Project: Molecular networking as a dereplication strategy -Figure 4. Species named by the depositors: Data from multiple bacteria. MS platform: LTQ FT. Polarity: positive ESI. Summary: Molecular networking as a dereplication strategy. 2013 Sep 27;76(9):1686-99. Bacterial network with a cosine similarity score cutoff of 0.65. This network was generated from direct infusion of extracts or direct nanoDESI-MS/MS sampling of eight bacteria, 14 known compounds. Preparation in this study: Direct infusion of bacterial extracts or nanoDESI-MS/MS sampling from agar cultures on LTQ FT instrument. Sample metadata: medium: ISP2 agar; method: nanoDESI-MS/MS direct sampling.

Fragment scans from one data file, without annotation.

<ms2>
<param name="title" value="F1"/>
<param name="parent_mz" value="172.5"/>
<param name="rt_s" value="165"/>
<mz>60.1 84.1 87.9 111.9 112.9 114.0 116.1 126.0 127.0 128.1 129.0 130.0 130.9 136.8 143.9 144.5 145.1 153.9 155.0 156.1 158.0 160.5</mz>
<intensity>197 139 260 828 272 131 77 496 532 128 110 508 612 98 128 79 363 999 901 113 115 175</intensity>
</ms2>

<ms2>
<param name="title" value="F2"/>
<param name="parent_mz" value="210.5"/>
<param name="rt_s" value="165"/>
<mz>96.0 97.1 123.1 123.9 139.1 150.1 151.0 164.0 164.9 166.0 166.9 167.9 168.9 181.0 182.1 183.0 186.6 191.9 192.9 194.0 200.4 201.1</mz>
<intensity>343 94 64 141 65 175 98 425 116 119 67 250 407 68 256 333 150 999 603 168 133 93</intensity>
</ms2>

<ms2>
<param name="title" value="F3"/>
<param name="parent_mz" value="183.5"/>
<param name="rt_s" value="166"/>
<mz>97.0 104.9 123.1 137.0 137.9 138.9 139.9 141.8 147.0 153.0 155.0 156.0 159.7 165.0 165.9 173.8 174.7</mz>
<intensity>88 215 122 167 114 79 155 486 71 72 224 75 73 907 999 184 63</intensity>
</ms2>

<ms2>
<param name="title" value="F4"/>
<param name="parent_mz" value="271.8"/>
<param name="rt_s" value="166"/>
<mz>127.9 155.9 157.9 166.0 182.9 190.9 201.1 211.0 212.0 213.0 224.9 226.9 228.0 229.0 236.0 237.0 241.9 243.0 253.0 254.0 255.0 262.9</mz>
<intensity>254 62 201 126 55 87 349 357 264 87 704 191 519 212 74 63 93 66 999 999 189 212</intensity>
</ms2>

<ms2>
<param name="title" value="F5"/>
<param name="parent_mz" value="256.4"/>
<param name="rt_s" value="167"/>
<mz>88.1 102.1 116.1 123.9 156.1 157.8 165.0 171.0 185.0 194.0 195.0 196.0 197.0 208.9 211.0 211.9 213.1 214.1 237.1 238.1 239.0 240.0</mz>
<intensity>107 153 72 117 108 119 251 114 89 198 739 644 356 74 152 97 142 108 593 999 977 73</intensity>
</ms2>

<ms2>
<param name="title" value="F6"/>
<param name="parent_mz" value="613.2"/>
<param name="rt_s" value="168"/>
<mz>337.3 338.2 351.3 352.3 355.1 369.2 370.2 414.0 496.1 593.3 594.3 595.3</mz>
<intensity>165 82 477 191 84 177 67 40 44 999 454 85</intensity>
</ms2>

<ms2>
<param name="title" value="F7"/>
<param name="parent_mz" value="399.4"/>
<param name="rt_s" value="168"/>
<mz>250.0 270.1 279.0 284.1 298.0 299.1 301.2 308.1 309.0 327.1 338.1 339.0 340.1 353.1 354.1 355.0 356.0 357.0 380.1 381.0 382.1 383.1</mz>
<intensity>999 70 326 84 474 94 54 58 80 55 138 134 63 67 106 65 126 58 403 691 703 91</intensity>
</ms2>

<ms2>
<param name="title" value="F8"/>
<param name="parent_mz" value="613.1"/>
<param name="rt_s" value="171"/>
<mz>337.2 338.2 351.2 352.3 355.2 369.2 370.2 593.3 594.3 595.3</mz>
<intensity>175 65 464 167 82 159 55 999 306 61</intensity>
</ms2>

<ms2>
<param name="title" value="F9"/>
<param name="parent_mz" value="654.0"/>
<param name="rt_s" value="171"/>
<mz>338.0 339.1 351.2 365.2 379.2 397.2 634.3 635.3 636.3</mz>
<intensity>999 80 84 78 179 91 46 368 106</intensity>
</ms2>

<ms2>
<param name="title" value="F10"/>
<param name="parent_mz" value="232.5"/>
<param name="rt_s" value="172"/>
<mz>84.0 126.0 130.0 154.0 157.1 160.0 172.0 173.0 175.0 185.9 187.1 188.0 189.1 191.1 196.0 201.8 203.8 208.7 213.1 214.0 215.0 216.1</mz>
<intensity>106 234 362 70 81 67 787 191 107 355 233 999 264 96 72 101 144 119 162 761 552 224</intensity>
</ms2>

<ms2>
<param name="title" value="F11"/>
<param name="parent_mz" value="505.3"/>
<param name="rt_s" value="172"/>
<mz>163.0 189.0 324.9 342.9 354.1 358.0 358.9 360.1 365.1 376.0 387.1 415.1 443.2 444.1 445.1 458.0 458.9 460.0 468.9 486.1 487.2 488.2</mz>
<intensity>94 153 87 91 214 80 103 73 227 169 94 128 73 141 128 93 97 88 75 528 999 312</intensity>
</ms2>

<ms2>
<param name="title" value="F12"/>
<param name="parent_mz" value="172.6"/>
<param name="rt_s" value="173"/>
<mz>60.0 84.1 87.0 87.9 112.0 113.0 114.1 116.0 125.9 127.0 127.9 129.1 129.9 130.9 144.0 145.1 148.5 151.8 153.9 155.0 160.2 161.0</mz>
<intensity>90 85 63 122 677 229 125 95 604 506 156 85 397 355 122 96 94 110 999 848 78 79</intensity>
</ms2>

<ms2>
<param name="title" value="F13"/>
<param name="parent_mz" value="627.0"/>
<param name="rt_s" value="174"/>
<mz>333.3 351.2 352.2 365.2 369.2 370.2 383.1 607.2 608.2 609.4</mz>
<intensity>56 677 230 83 236 63 44 999 462 94</intensity>
</ms2>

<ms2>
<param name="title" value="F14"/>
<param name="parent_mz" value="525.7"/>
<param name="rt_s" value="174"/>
<mz>338.0 347.0 353.1 354.0 354.6 365.0 407.2 435.1 467.0 506.1 507.1 508.1 509.1</mz>
<intensity>51 921 112 189 68 999 78 345 771 54 71 81 249</intensity>
</ms2>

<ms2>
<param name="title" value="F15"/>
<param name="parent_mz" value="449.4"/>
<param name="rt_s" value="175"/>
<mz>222.9 226.8 286.8 316.0 328.9 342.1 358.0 358.9 359.9 365.0 381.0 387.9 388.9 402.3 402.9 404.0 414.2 430.1 431.2 432.1 433.1</mz>
<intensity>242 92 123 89 118 49 74 158 92 318 999 92 143 128 893 59 43 296 219 195 40</intensity>
</ms2>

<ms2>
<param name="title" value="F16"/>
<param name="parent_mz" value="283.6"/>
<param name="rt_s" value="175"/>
<mz>134.1 151.9 153.9 185.0 192.4 193.0 222.9 224.0 236.9 239.0 247.1 265.0 266.0 267.0 273.5 274.1</mz>
<intensity>49 169 380 67 667 233 64 41 72 43 183 999 199 59 280 70</intensity>
</ms2>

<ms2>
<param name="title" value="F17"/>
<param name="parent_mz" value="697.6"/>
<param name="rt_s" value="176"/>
<mz>354.0 354.9 516.1 517.1 524.1 525.0 525.9 527.0 528.1 548.9 550.0 551.0 606.1 606.8 636.0 637.1 650.0 651.0 652.2 678.1 679.1 680.1</mz>
<intensity>404 227 170 158 129 999 462 817 189 128 408 136 213 127 223 123 101 154 97 180 212 127</intensity>
</ms2>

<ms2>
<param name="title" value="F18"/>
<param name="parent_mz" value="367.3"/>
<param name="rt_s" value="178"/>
<mz>140.0 185.9 203.0 203.9 205.0 276.0 277.1 305.0 306.0 307.0 321.0 331.1 337.0 348.0 349.1 350.1</mz>
<intensity>42 55 999 959 226 66 49 66 508 98 53 46 41 559 333 105</intensity>
</ms2>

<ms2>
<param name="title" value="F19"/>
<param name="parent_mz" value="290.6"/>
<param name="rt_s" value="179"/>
<mz>104.9 129.0 159.0 160.9 173.9 175.1 176.1 184.9 199.1 200.0 201.0 219.0 229.0 230.0 230.9 244.2 263.0 271.0 272.0 273.0 280.8 281.4</mz>
<intensity>123 118 176 143 90 155 141 113 102 808 105 436 100 151 285 102 158 561 999 492 260 98</intensity>
</ms2>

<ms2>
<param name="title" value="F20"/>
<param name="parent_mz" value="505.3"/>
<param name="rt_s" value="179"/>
<mz>189.1 316.0 333.0 354.0 358.0 359.0 365.1 375.0 376.2 378.2 387.0 414.0 414.9 443.0 445.0 457.9 459.0 460.1 461.0 486.1 487.2 488.2</mz>
<intensity>212 86 89 115 77 75 264 78 97 84 91 122 109 78 156 97 90 124 100 661 999 374</intensity>
</ms2>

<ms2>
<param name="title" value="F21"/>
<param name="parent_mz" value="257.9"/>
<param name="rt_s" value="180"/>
<mz>104.0 140.0 141.1 213.0 214.0 238.9 240.0 241.0</mz>
<intensity>372 999 47 78 122 130 161 99</intensity>
</ms2>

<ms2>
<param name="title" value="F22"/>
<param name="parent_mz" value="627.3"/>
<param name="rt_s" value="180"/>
<mz>351.3 352.2 353.2 365.3 369.2 370.2 383.2 467.1 607.3 608.3 609.3</mz>
<intensity>736 279 55 78 225 105 57 52 999 472 121</intensity>
</ms2>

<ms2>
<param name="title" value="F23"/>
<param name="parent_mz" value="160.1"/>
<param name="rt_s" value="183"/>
<mz>70.0 90.9 95.0 98.9 101.0 106.9 113.0 113.9 115.0 116.0 117.0 117.9 131.0 132.0 140.9 142.0 142.9</mz>
<intensity>225 163 71 149 41 63 444 172 999 133 149 41 194 493 298 264 68</intensity>
</ms2>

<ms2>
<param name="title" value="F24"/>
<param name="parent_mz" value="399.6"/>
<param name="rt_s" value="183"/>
<mz>250.0 251.0 263.9 279.0 298.0 299.1 308.9 320.9 338.1 339.0 353.0 354.1 356.0 369.1 380.1 381.1 382.1 383.1 390.0</mz>
<intensity>999 57 43 156 502 98 103 53 44 145 46 84 129 53 145 453 379 128 62</intensity>
</ms2>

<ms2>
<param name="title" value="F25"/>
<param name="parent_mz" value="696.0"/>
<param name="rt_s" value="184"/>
<mz>352.0 353.0 354.0 429.0 515.1 524.1 524.8 527.1 542.9 546.9 548.9 550.1 552.1 553.1 576.1 604.9 635.9 648.9 650.1 676.2 677.2 678.2</mz>
<intensity>100 306 206 105 248 999 517 999 136 101 171 165 351 108 118 103 136 243 98 154 182 121</intensity>
</ms2>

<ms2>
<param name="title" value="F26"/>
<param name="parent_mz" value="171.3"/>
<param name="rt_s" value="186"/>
<mz>85.0 88.0 95.0 98.9 100.0 111.9 112.9 124.1 125.0 126.0 127.0 129.0 129.9 135.0 143.0 152.0 153.0 153.9 156.1 159.4 161.9 163.0</mz>
<intensity>83 57 55 84 61 152 93 65 144 109 120 67 143 44 256 124 999 441 64 48 75 47</intensity>
</ms2>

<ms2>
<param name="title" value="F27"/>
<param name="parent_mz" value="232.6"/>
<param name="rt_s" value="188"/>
<mz>118.1 132.9 157.1 172.0 173.0 185.9 187.0 188.0 189.0 190.0 191.0 203.9 211.5 214.0 215.0 216.1 220.0 222.8</mz>
<intensity>54 50 50 57 75 310 161 999 97 51 66 98 104 469 620 105 53 87</intensity>
</ms2>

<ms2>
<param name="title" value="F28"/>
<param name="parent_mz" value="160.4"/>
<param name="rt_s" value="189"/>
<mz>60.1 101.0 103.1 105.1 113.9 115.0 116.0 117.1 118.0 119.0 131.0 132.0 133.1 136.5 141.9 143.0 147.1</mz>
<intensity>67 63 48 88 196 95 260 51 91 114 57 999 125 40 312 156 72</intensity>
</ms2>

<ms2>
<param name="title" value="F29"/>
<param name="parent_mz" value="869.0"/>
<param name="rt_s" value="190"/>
<mz>394.3 525.1 526.0 527.0 543.1 583.1 585.4 687.2 688.0 688.9 689.5 696.4 697.2 705.0 807.2 819.4 823.2 849.2 850.2 851.4 854.3</mz>
<intensity>48 102 198 999 52 40 56 72 43 48 88 112 96 125 127 77 41 75 143 74 40</intensity>
</ms2>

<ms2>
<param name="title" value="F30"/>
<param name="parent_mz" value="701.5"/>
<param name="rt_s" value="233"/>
<mz>357.9 358.9 360.0 520.1 521.0 527.0 543.1 554.0 555.2 564.9 572.0 579.8 641.1 653.9 654.9 655.9 681.7 682.3 682.9 683.4 684.1 685.2</mz>
<intensity>411 999 310 151 204 539 146 302 214 193 150 256 176 180 477 264 135 413 244 463 250 159</intensity>
</ms2>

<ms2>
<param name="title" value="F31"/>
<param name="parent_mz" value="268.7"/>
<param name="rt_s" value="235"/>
<mz>135.9 151.9 164.9 165.9 180.9 208.8 223.9 225.0 250.0 251.0</mz>
<intensity>90 55 999 65 175 319 489 57 150 218</intensity>
</ms2>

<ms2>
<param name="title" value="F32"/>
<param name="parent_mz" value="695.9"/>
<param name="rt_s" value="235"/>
<mz>337.0 352.1 353.0 354.0 380.1 429.1 524.3 525.1 527.1 546.9 548.0 549.0 550.0 552.0 553.1 576.0 634.1 649.1 650.0 676.2 677.2 678.2</mz>
<intensity>117 148 569 341 328 136 187 159 999 248 221 268 302 900 227 146 146 131 145 302 203 180</intensity>
</ms2>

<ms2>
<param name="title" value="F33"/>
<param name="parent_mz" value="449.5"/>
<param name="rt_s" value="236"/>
<mz>222.9 226.9 286.8 316.0 360.2 365.0 381.0 382.0 388.0 388.9 402.9 404.1 414.0 430.1 431.2 432.1</mz>
<intensity>99 66 62 177 45 308 999 78 50 63 804 54 41 102 108 143</intensity>
</ms2>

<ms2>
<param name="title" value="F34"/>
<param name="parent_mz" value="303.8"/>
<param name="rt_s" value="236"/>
<mz>104.9 147.0 175.1 212.2 213.1 240.1 244.0 245.0 257.0 257.9 259.0 260.0 262.1 273.9 274.9 276.1 285.0 286.0 287.0 294.9</mz>
<intensity>52 68 87 43 66 69 185 471 180 129 85 73 42 48 46 42 914 815 999 57</intensity>
</ms2>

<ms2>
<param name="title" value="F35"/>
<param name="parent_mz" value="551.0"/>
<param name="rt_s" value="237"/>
<mz>206.9 207.8 208.9 236.0 267.9 298.2 299.2 338.0 354.0 365.1 369.9 433.0 463.0 490.0 505.0 532.1 533.1</mz>
<intensity>90 999 96 71 57 734 179 66 56 60 45 58 42 46 42 113 118</intensity>
</ms2>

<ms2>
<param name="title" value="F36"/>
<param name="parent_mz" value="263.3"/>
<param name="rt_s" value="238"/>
<mz>86.0 87.0 117.9 128.9 131.9 132.9 134.0 145.0 147.1 213.0 216.1 216.9 217.9 218.9 226.9 234.0 235.1 244.0 245.0 246.1 253.8 254.9</mz>
<intensity>150 82 74 86 587 731 253 91 73 71 72 439 114 128 91 73 113 607 999 127 90 54</intensity>
</ms2>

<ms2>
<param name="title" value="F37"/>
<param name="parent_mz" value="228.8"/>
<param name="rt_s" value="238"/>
<mz>116.0 167.9 169.0 183.0 193.0 210.1 211.0 212.0</mz>
<intensity>158 130 87 60 84 251 999 119</intensity>
</ms2>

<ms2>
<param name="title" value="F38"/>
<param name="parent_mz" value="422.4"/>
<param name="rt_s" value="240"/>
<mz>250.8 331.5 338.1 340.6 346.0 348.6 354.1 360.1 362.8 376.0 376.9 387.9 403.1 404.1 405.0 406.0 413.3</mz>
<intensity>42 62 46 46 145 201 116 148 64 999 55 70 58 153 364 135 41</intensity>
</ms2>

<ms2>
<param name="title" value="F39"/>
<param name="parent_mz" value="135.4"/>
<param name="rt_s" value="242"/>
<mz>73.0 86.9 87.9 89.0 91.0 93.1 106.9 116.0 116.9 117.9 118.9 126.1</mz>
<intensity>86 42 102 415 56 63 281 57 999 224 320 56</intensity>
</ms2>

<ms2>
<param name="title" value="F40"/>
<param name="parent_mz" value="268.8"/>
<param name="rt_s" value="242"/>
<mz>136.0 151.9 164.9 165.9 177.5 180.9 186.0 208.8 223.9 225.0 250.0 251.0 259.1</mz>
<intensity>136 47 999 58 105 181 79 318 500 44 172 227 95</intensity>
</ms2>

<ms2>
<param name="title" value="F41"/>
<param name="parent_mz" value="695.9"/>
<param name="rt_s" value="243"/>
<mz>353.0 354.0 380.1 514.0 515.1 524.1 524.9 527.1 543.0 547.0 548.0 549.0 550.0 552.0 553.0 576.0 636.0 649.0 650.0 676.1 677.2 678.1</mz>
<intensity>667 526 195 195 348 592 563 999 121 387 366 409 451 728 222 143 164 543 197 248 314 215</intensity>
</ms2>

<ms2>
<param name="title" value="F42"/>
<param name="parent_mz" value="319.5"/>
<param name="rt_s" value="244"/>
<mz>147.0 189.1 190.1 191.0 203.9 205.0 228.0 229.1 247.1 259.0 261.1 272.0 273.1 274.1 275.0 276.2 282.0 300.0 301.1 302.0 303.0 310.0</mz>
<intensity>107 129 63 75 252 53 53 126 74 85 79 107 64 74 78 64 85 377 999 309 413 61</intensity>
</ms2>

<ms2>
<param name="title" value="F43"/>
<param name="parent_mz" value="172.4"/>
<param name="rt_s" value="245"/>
<mz>60.0 71.0 84.2 88.0 95.1 100.1 112.0 112.9 114.0 125.9 126.9 127.9 129.9 130.9 144.0 145.0 154.0 154.9 160.4</mz>
<intensity>89 44 49 109 42 42 999 198 47 137 160 55 316 150 73 72 865 238 62</intensity>
</ms2>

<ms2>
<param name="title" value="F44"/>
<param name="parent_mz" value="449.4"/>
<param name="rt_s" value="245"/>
<mz>222.9 226.9 286.9 288.0 316.0 317.0 330.1 358.9 359.8 365.0 365.9 381.0 382.0 388.1 388.9 396.2 402.9 404.0 414.2 430.1 431.1 432.1</mz>
<intensity>121 123 114 51 402 111 50 100 115 269 53 999 147 86 93 57 853 90 60 147 157 198</intensity>
</ms2>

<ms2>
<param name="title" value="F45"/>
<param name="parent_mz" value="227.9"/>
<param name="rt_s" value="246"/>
<mz>84.0 168.0 168.9 175.0 182.0 186.0 186.9 193.0 195.0 203.9 208.9 210.0 211.0 212.9</mz>
<intensity>378 72 143 68 61 65 46 127 72 40 404 823 999 51</intensity>
</ms2>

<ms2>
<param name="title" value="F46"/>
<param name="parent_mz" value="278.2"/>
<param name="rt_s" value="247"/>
<mz>129.9 147.0 148.0 231.0 259.0 260.0 261.0 262.0</mz>
<intensity>67 80 999 46 345 153 69 45</intensity>
</ms2>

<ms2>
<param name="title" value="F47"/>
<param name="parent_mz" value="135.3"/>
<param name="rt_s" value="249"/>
<mz>79.0 86.2 88.0 88.9 91.0 93.0 104.9 106.0 106.9 108.0 114.1 115.9 116.9 118.0 119.0 122.8 123.4 125.3</mz>
<intensity>47 67 268 478 56 81 80 189 583 40 76 589 999 66 651 142 50 42</intensity>
</ms2>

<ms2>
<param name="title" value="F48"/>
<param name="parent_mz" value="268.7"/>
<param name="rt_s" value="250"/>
<mz>135.9 152.0 164.9 165.8 177.5 178.1 180.9 186.2 208.8 222.0 223.9 224.9 237.4 250.0 251.0 258.5 259.2</mz>
<intensity>159 43 999 59 202 54 185 169 329 45 473 48 58 240 222 93 187</intensity>
</ms2>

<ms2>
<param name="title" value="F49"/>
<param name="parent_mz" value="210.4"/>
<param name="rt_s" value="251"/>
<mz>94.9 96.0 123.1 123.9 125.0 136.1 149.1 150.1 150.9 164.0 165.1 165.9 166.9 169.0 181.0 182.1 183.0 191.0 192.0 192.9 193.9 200.7</mz>
<intensity>94 500 122 97 87 118 143 169 107 292 123 170 136 264 214 201 280 438 999 540 148 210</intensity>
</ms2>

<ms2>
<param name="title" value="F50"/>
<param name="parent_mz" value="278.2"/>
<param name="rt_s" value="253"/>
<mz>129.9 147.0 147.9 249.0 259.0 260.0 261.0 261.9</mz>
<intensity>64 73 999 46 456 162 70 75</intensity>
</ms2>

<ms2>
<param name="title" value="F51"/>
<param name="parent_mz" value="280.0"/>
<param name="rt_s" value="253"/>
<mz>104.0 133.0 149.9 204.8 221.0 233.0 261.0 262.0 264.9</mz>
<intensity>88 76 999 131 54 45 190 244 124</intensity>
</ms2>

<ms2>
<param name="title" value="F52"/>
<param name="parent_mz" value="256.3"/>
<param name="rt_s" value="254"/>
<mz>87.9 102.0 123.0 123.9 156.0 165.1 194.0 195.0 196.0 197.1 209.0 210.1 211.0 212.0 213.0 214.0 227.9 237.0 238.0 239.0 240.0 246.8</mz>
<intensity>82 101 110 325 234 165 107 519 571 438 113 75 167 82 111 217 111 488 999 952 141 69</intensity>
</ms2>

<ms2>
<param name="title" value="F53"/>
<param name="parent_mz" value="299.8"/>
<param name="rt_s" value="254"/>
<mz>118.1 152.1 167.9 170.0 171.0 209.0 210.9 239.0 240.0 253.0 254.0 255.0 256.1 271.0 271.9 281.0 282.0 283.0 290.0</mz>
<intensity>73 143 149 323 685 53 93 84 55 78 51 87 43 199 45 999 391 120 56</intensity>
</ms2>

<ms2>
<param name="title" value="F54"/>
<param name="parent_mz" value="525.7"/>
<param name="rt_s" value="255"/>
<mz>338.1 347.0 353.0 354.0 354.9 364.9 378.2 407.2 435.2 467.1 479.0 482.0 506.1 507.0 508.1 509.0</mz>
<intensity>75 856 115 416 133 999 57 78 255 741 50 51 80 180 139 330</intensity>
</ms2>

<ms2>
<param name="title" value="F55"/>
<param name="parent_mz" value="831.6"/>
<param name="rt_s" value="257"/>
<mz>488.0 489.3 555.3 650.0 651.0 668.2 673.1 683.6 697.3 702.1 710.0 741.2 750.3 786.0 789.8 795.2 799.4 808.2 812.1 813.3 814.3 817.1</mz>
<intensity>213 127 291 227 148 188 209 354 206 153 181 238 182 138 151 151 207 127 999 916 325 141</intensity>
</ms2>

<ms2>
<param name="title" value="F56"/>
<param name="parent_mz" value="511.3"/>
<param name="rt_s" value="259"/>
<mz>169.0 229.0 288.9 329.0 330.0 331.0 340.4 348.1 349.0 365.0 391.0 420.5 429.6 450.9 464.9 475.0 476.1 477.2 480.3 492.1 493.2 494.1</mz>
<intensity>56 104 58 61 131 154 187 90 73 999 60 112 54 87 141 53 170 46 51 201 240 204</intensity>
</ms2>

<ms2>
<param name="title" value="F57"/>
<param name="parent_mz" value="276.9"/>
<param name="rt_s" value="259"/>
<mz>129.9 147.0 147.9 230.0 240.1 249.0 258.0 259.0 260.0 267.6</mz>
<intensity>143 999 244 48 46 45 557 389 55 72</intensity>
</ms2>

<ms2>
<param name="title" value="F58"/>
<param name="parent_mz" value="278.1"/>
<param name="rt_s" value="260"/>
<mz>130.0 147.0 148.0 231.0 233.0 235.1 248.9 259.0 260.0 261.0 262.0</mz>
<intensity>67 56 999 73 69 49 121 644 297 128 113</intensity>
</ms2>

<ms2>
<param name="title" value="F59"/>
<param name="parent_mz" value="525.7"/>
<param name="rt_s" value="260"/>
<mz>338.2 347.0 353.0 353.5 354.1 354.9 365.1 407.2 434.2 435.2 443.0 467.1 506.1 507.1 508.0 509.0</mz>
<intensity>43 878 155 43 293 134 999 69 64 297 55 761 51 84 55 247</intensity>
</ms2>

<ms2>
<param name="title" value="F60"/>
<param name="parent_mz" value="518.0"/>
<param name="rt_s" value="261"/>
<mz>250.9 336.9 338.0 345.4 346.2 355.0 355.9 381.0 426.5 427.2 435.8 443.1 457.0 458.1 470.9 474.2 486.1 487.1 499.1 500.1 501.2 507.8</mz>
<intensity>786 429 190 499 358 209 200 339 351 509 357 276 231 285 248 226 263 194 884 999 224 277</intensity>
</ms2>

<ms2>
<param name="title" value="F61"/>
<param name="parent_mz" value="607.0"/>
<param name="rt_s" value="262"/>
<mz>264.9 338.1 353.9 426.0 427.0 434.1 435.1 435.8 460.0 477.1 489.2 507.1 508.2 516.3 533.1 546.8 560.0 561.1 587.8 588.3 589.1 590.2</mz>
<intensity>56 84 70 76 91 60 999 458 68 85 66 115 68 264 157 64 57 328 110 92 253 60</intensity>
</ms2>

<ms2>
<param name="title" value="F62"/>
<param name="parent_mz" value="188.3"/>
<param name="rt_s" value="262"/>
<mz>111.9 128.9 130.0 154.0 170.0 171.0 172.0</mz>
<intensity>294 791 74 141 93 220 999</intensity>
</ms2>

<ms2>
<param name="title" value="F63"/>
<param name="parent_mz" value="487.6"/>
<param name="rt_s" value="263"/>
<mz>266.0 284.0 285.1 307.0 340.1 469.1 470.1</mz>
<intensity>162 999 92 249 47 53 54</intensity>
</ms2>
